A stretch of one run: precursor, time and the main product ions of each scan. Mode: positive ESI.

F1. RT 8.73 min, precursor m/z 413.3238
mz[95.0863] = 7, mz[125.0013] = 9, mz[163.0141] = 11, mz[319.1960] = 17, mz[321.2121] = 5
mz[337.2043] = 27, mz[338.2116] = 9, mz[339.2217] = 17, mz[413.3250] = 100

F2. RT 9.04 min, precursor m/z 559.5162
mz[478.3301] = 4, mz[559.5178] = 100

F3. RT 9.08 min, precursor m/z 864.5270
mz[146.9815] = 25, mz[601.5172] = 100, mz[602.5236] = 53, mz[603.5216] = 20, mz[747.4866] = 22
mz[748.5012] = 18, mz[780.5491] = 16, mz[806.5711] = 56, mz[807.5735] = 28, mz[864.5215] = 17

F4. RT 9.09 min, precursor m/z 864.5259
mz[146.9820] = 25, mz[601.5189] = 100, mz[602.5223] = 49, mz[623.5034] = 20, mz[747.4938] = 30
mz[748.4988] = 12, mz[780.5558] = 18, mz[806.5670] = 76, mz[807.5638] = 32, mz[808.5712] = 14

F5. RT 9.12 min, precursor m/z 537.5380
mz[200.9530] = 7, mz[237.1054] = 5, mz[281.2945] = 17, mz[282.2811] = 100, mz[283.2804] = 28
mz[299.3047] = 20, mz[300.3113] = 8, mz[537.5444] = 7

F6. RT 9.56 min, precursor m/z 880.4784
mz[283.0203] = 100, mz[284.0200] = 8, mz[286.9921] = 32, mz[287.9928] = 8, mz[305.9801] = 51
mz[306.9768] = 9, mz[599.5107] = 9, mz[601.5173] = 13, mz[623.5076] = 8, mz[880.4796] = 35

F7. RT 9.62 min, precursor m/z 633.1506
mz[223.0638] = 3, mz[225.0607] = 2, mz[283.2659] = 1, mz[287.0068] = 2, mz[301.0603] = 2
mz[355.0702] = 5, mz[356.0695] = 5, mz[357.0685] = 6, mz[358.0686] = 1, mz[633.1503] = 100

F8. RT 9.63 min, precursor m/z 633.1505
mz[223.0640] = 3, mz[225.0583] = 5, mz[285.0085] = 2, mz[299.0652] = 2, mz[355.0730] = 3
mz[356.0725] = 4, mz[357.0654] = 7, mz[358.0692] = 2, mz[361.0260] = 2, mz[633.1495] = 100

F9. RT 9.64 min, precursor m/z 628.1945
mz[223.0647] = 42, mz[225.0429] = 25, mz[281.0490] = 19, mz[285.0110] = 23, mz[299.0631] = 29
mz[355.0697] = 100, mz[356.0661] = 44, mz[357.0689] = 19, mz[371.1037] = 18, mz[625.0306] = 16

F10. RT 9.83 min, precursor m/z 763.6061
mz[184.0733] = 86, mz[185.0775] = 15, mz[186.0783] = 7, mz[393.2988] = 100, mz[394.3020] = 22
mz[457.2343] = 9, mz[459.2492] = 9, mz[760.5760] = 8

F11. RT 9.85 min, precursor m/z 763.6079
mz[184.0738] = 100, mz[185.0769] = 27, mz[186.0774] = 9, mz[393.2981] = 63, mz[394.3029] = 18
mz[457.2305] = 12, mz[459.2493] = 14, mz[760.4868] = 5, mz[760.5715] = 9

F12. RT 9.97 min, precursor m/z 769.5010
mz[184.0739] = 23, mz[195.0030] = 100, mz[306.2816] = 10, mz[337.2713] = 11, mz[415.2188] = 8
mz[433.2349] = 14, mz[439.2188] = 10, mz[457.2336] = 17, mz[575.5056] = 20, mz[769.4941] = 51

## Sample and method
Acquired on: maXis
Run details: blank injection
Material: food
Extract: ethanol
Method: C18 RP-UPLC, Bruker maXis Impact QTOF
Data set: ONR - Human Diet - QTOF
Keywords: food
Accession: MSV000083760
